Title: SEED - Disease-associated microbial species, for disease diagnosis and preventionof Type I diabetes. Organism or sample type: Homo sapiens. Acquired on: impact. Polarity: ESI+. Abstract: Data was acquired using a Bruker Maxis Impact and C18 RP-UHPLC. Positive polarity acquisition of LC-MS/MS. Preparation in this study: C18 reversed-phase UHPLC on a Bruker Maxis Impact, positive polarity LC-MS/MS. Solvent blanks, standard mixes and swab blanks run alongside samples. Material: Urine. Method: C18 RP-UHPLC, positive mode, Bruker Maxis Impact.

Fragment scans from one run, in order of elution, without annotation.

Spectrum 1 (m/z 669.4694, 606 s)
132.9884;1
158.9679;1
173.1558;1
216.9276;1
226.9556;5
265.9645;1
311.2941;1
352.8362;1
365.1388;1
651.7134;1
665.9658;3
666.2034;2
666.4090;1
666.4555;4
666.7143;1
666.9603;1
667.1129;1
667.2045;1
667.4490;1
667.5565;1
667.7814;2
669.4712;100

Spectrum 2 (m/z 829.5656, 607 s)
99.0821;2
115.0773;2
117.0924;2
157.1237;1
226.9534;6
233.1784;2
420.8933;1
447.2977;3
505.3391;2
621.4219;3
679.4589;3
737.5042;3
795.5391;2
802.8895;6
803.2256;20
803.5624;21
803.8937;13
804.2307;6
804.8780;1
806.5744;2
813.0574;3
826.3031;1
826.5576;2
826.8983;1
827.0621;5
827.2401;3
827.3112;7
827.5653;10
827.8159;5
827.8867;2
828.0566;3
829.5635;100

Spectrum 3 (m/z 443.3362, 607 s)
128.9542;4
179.0692;5
233.0818;4
441.3221;9
443.3387;100

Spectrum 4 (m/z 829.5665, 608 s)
81.0319;2
117.0934;2
226.9550;4
362.9262;2
389.2553;2
447.2977;2
505.3373;2
563.3832;2
621.4216;2
679.4617;3
737.5034;2
795.5452;2
802.8897;6
803.2267;21
803.5640;23
803.8989;11
804.2266;2
804.5632;2
806.5521;2
809.5522;2
812.5484;3
813.0486;2
816.0563;1
826.2366;2
826.2886;2
826.5618;2
826.8076;2
826.8989;2
827.0618;4
827.3110;9
827.5707;13
827.8165;5
828.0544;4
829.5645;100

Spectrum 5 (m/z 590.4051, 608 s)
216.9239;2
226.9502;2
283.2673;3
337.1071;2
390.8554;3
570.7225;14
571.0486;5
571.3931;2
587.0012;2
587.4221;2
587.5591;19
588.4001;2
588.4558;2
588.5638;11
590.4039;100

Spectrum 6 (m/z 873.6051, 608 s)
99.0811;1
117.0921;1
186.1263;1
226.9521;2
265.9641;1
447.2941;1
505.3318;1
621.4154;1
679.4785;1
795.5532;1
844.5869;28
845.0896;19
845.5916;5
846.0976;1
853.5745;1
869.5945;1
870.0753;1
870.2615;2
870.5837;2
870.7193;1
870.9309;1
871.0814;2
871.2516;1
871.3423;3
871.5852;4
871.8320;1
871.9357;1
872.0947;1
873.6074;100

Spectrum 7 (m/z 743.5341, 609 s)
117.0909;27
226.9542;35
265.9642;31
380.2524;34
409.2685;40
438.2910;34
438.7957;25
447.3000;43
467.3092;35
525.3565;30
563.3765;27
679.4516;32
737.5063;30
739.8229;66
740.0943;45
740.1541;100
740.4908;78
740.8353;62
741.5069;60

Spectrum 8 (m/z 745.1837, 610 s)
226.9544;1
331.2111;1
409.2693;1
438.2929;2
447.2979;1
467.3156;2
496.3309;1
525.3521;1
525.8592;1
554.3729;1
583.4005;1
621.4208;1
679.4647;1
737.5053;1
742.4783;1
742.5193;2
743.0102;2
743.2575;2
743.5113;2
745.1849;100

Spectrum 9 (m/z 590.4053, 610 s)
117.0906;1
158.9665;1
184.8924;1
216.9232;1
226.9558;1
264.2702;1
337.1109;1
380.2501;1
389.2540;1
447.2930;1
467.8167;1
496.3286;1
505.3338;1
570.7205;1
587.4156;1
587.5522;4
588.4194;1
588.5614;4
588.7330;1
590.4052;100

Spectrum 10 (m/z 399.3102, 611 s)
129.9878;6
337.1129;3
397.2921;2
399.3126;100

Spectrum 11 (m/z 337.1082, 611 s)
267.1647;3
335.1859;12
337.1077;100

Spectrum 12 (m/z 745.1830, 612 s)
389.2597;1
409.2684;1
409.7770;1
438.2885;2
447.2935;1
467.3098;1
496.3361;1
505.3433;1
525.3569;2
554.3724;1
554.8751;1
563.3810;1
583.4028;1
679.4715;1
737.5021;1
742.5088;1
742.7565;1
743.0103;1
743.2592;2
743.3735;1
743.5098;2
745.1849;100

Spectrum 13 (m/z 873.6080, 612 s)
117.0920;1
157.1070;1
175.1360;1
389.2533;1
447.2953;1
505.3395;1
563.3812;1
621.4211;1
679.4646;1
737.5081;1
795.5459;1
853.5853;1
871.5886;1
873.6088;100

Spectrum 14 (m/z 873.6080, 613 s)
117.0920;1
175.1364;1
186.1263;1
389.2543;1
447.2948;1
505.3397;1
563.3781;1
621.4263;1
679.4631;1
737.5095;1
795.5474;1
873.6084;100

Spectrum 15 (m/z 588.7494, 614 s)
117.0937;25
186.1284;32
307.3121;24
313.2005;33
371.2424;29
389.2554;30
438.2902;30
447.3009;50
467.3095;30
505.3379;77
563.3815;54
586.5703;100

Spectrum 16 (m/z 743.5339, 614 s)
226.9531;76
265.9635;50
380.2492;44
409.2731;70
438.2883;70
438.7920;42
447.2969;53
467.3110;59
496.3351;100
505.3349;40
525.3579;42
525.8495;42
554.3782;45
583.3998;40
612.4243;43
679.4633;46
737.4994;57
739.8901;40
740.1665;51
740.4980;85
741.4925;46

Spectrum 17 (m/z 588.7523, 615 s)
117.0935;39
313.2010;47
331.2125;33
389.2529;84
409.2688;40
409.7741;30
447.2956;100
467.3171;41
496.3304;33
505.3353;55
563.3776;58
564.3831;33
586.5703;88

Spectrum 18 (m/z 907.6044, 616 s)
226.9521;3
872.6017;3
873.6077;100
874.1108;92
874.6124;61
875.1155;23
875.6081;6

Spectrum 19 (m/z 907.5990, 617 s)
226.9562;3
873.6077;100
874.1102;96
874.6115;55
875.1114;23
875.6152;7
903.6263;2

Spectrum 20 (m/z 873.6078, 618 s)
117.0921;1
186.1266;1
389.2540;1
447.2962;1
505.3379;1
563.3809;1
621.4208;1
679.4617;1
737.5025;1
873.6073;100

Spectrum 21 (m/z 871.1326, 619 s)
99.0821;26
117.0917;68
157.1068;42
157.1214;38
175.1349;41
186.1254;51
215.1475;28
226.9553;22
244.1696;21
389.2534;75
447.2954;78
505.3409;73
506.3409;22
563.3796;80
564.3784;35
621.4203;72
622.4260;34
679.4622;100
680.4651;31
737.5030;85
738.5064;38
795.5478;66
796.5523;28
853.5886;53
867.5850;21
868.5824;28

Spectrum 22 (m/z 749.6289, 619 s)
216.9226;1
226.9543;3
725.8309;1
745.1903;2
745.5226;10
745.7242;1
745.8527;44
746.1884;38
746.2888;1
746.5190;20
746.6861;1
746.7653;3
746.8549;8
747.0186;5
747.1820;2
747.2631;2
747.5131;3
747.7618;2
747.8562;1
748.0044;1
749.6304;100

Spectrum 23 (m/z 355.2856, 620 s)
80.9492;8
90.9783;17
158.9655;6
217.0845;5
355.2848;100

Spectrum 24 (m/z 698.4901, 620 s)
158.9647;3
173.1580;1
226.9534;8
265.9641;1
362.9322;1
430.9261;1
675.4534;1
680.7279;1
684.0451;1
694.9775;1
695.2367;2
695.4741;4
695.5889;2
695.7250;2
695.8757;1
695.9782;2
696.4588;1
696.5914;2
696.7965;1
696.9581;1
698.4914;100

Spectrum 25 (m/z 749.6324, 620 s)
216.9225;1
226.9559;1
737.2968;1
745.1861;1
745.5175;9
745.7012;1
745.8522;38
746.0073;1
746.0612;1
746.1869;33
746.5193;17
746.6296;1
746.7579;3
746.8574;4
747.0141;4
747.1864;2
747.2644;2
747.5233;3
747.6276;1
747.7613;1
747.8649;1
747.9987;2
749.6301;100

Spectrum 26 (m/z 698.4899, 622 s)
90.9762;1
158.9659;3
218.9225;1
226.9525;9
362.9292;1
430.9187;1
672.7929;1
673.4633;1
694.9751;2
695.2288;1
695.4816;3
695.5878;2
695.7308;1
695.9598;1
696.4619;1
696.5842;2
696.8461;1
696.9719;1
698.4908;100

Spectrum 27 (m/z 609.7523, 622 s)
90.9788;2
129.9912;1
132.9878;1
135.0054;1
158.9667;2
226.9525;2
307.3110;1
337.1080;1
380.2542;2
389.2559;1
409.2670;1
467.8163;1
471.3409;1
590.0690;10
590.4009;6
590.7411;4
591.0790;1
606.4151;1
607.4058;1
607.5333;10
607.9100;3
608.1689;7
609.7513;100

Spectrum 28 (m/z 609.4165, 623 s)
129.9887;1
132.9890;1
135.0036;1
158.9657;1
226.9536;2
265.9669;1
371.2453;1
389.2551;1
447.2960;1
496.3342;1
505.3401;1
563.3903;1
590.0681;3
590.4058;3
590.7374;2
607.5316;6
609.4161;100

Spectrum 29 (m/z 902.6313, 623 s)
117.0919;1
175.1333;1
186.1240;1
226.9530;2
233.1769;1
362.9228;1
389.2522;1
430.9167;1
447.2905;1
505.3399;1
563.3773;1
621.4278;1
679.4564;1
737.5046;1
795.5507;1
853.5869;1
867.0740;1
873.6092;7
874.1113;7
874.6082;3
876.6115;1
880.6262;1
880.9570;1
899.2805;1
899.6193;2
899.9626;2
900.1453;1
900.2910;2
900.6276;1
902.6280;100

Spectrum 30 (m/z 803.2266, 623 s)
226.9528;3
265.9665;1
409.2682;2
438.2870;1
467.3066;2
525.3552;2
583.4006;2
612.4133;2
744.8509;2
745.1878;4
745.5154;2
769.0220;2
769.2769;2
786.9144;1
799.5209;2
799.7866;2
800.0332;1
800.2435;2
800.2853;1
800.5403;3
800.8864;4
801.0449;2
801.2348;3
801.3088;2
801.5443;7
801.6066;3
801.7131;2
803.2256;100

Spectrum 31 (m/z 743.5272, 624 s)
117.0927;49
226.9536;70
265.9664;74
311.2974;47
409.2682;57
438.2930;100
447.2965;61
467.3133;92
496.3294;77
505.3419;39
525.3530;47
525.8490;41
554.3748;45
583.3988;43
679.4550;44
737.4980;56
740.4852;39
740.6074;52
740.9937;61
741.2378;46
741.4968;76

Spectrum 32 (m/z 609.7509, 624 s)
337.1060;1
389.2519;1
409.2702;1
447.2981;1
467.3152;1
505.3378;1
590.0830;1
590.7407;1
607.5294;2
607.9174;1
608.1688;1
609.7521;100

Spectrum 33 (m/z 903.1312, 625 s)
117.0919;1
175.1373;1
186.1256;1
226.9536;1
389.2537;1
447.2960;1
505.3390;1
563.3770;1
679.4671;1
737.5023;1
795.5468;1
873.6064;2
874.1118;3
874.6107;1
899.6212;1
899.9698;1
900.6236;1
901.6205;4
903.1302;100

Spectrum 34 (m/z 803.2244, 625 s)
216.9247;2
226.9529;5
389.2528;1
409.2744;2
438.2972;2
467.3107;2
496.3383;3
554.3774;1
744.8542;3
745.1832;3
745.5115;2
790.7919;2
791.0425;2
795.5457;1
799.5184;2
799.8824;3
800.2242;2
800.2943;1
800.5502;4
800.8903;4
801.0479;3
801.2159;3
801.2985;3
801.5434;10
801.6216;2
803.2259;100

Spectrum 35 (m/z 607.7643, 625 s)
90.9777;39
117.0923;37
158.9665;59
226.9534;94
265.9634;100
337.1077;39
342.2187;41
389.2499;78
409.2713;37
438.2946;68
447.2999;93
496.3306;76
505.3365;62
506.3344;41
563.3796;73
605.4349;44

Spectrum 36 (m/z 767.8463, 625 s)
226.9534;34
362.9286;7
430.9167;5
744.5210;5
744.8492;92
745.1837;100
745.5181;76
745.8516;39
746.1846;19
746.5066;8
752.5030;3
764.1942;14
764.5295;29
764.7745;7
764.8661;24
765.0198;7
765.2026;11
765.2810;6
765.4014;4
765.5247;13
765.6096;3
765.7020;3
765.7831;3
765.8577;7
765.9040;6
766.1139;4
766.1885;4
766.2608;3
766.3199;3

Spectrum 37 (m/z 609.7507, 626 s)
389.2527;1
409.2728;1
447.2931;1
505.3376;1
607.5284;1
608.1646;1
609.7507;100

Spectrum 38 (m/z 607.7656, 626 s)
90.9777;43
129.9887;37
226.9534;66
265.9625;59
371.2389;51
389.2511;99
409.2719;43
409.7744;39
438.2903;100
447.2960;81
448.3018;37
467.3100;75
505.3354;51
563.3793;78

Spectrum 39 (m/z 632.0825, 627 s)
90.9773;8
158.9656;20
226.9541;47
362.9300;3
608.7405;4
609.4171;98
609.5645;2
609.7506;100
610.0843;62
610.4198;29
610.7542;5
611.0994;2
628.7738;2
629.1201;2
629.4324;3

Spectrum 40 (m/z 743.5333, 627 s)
226.9541;76
265.9648;49
380.2488;63
409.2735;57
438.2915;45
467.3120;46
496.3301;64
496.8345;41
505.3355;43
554.3727;44
621.4208;57
679.4663;54
737.5043;51
739.7527;37
739.8844;48
739.9945;41
740.1005;40
740.2425;45
740.4918;49
740.6120;41
740.9825;42
741.2373;60
741.5007;100
741.7501;52
741.8482;40
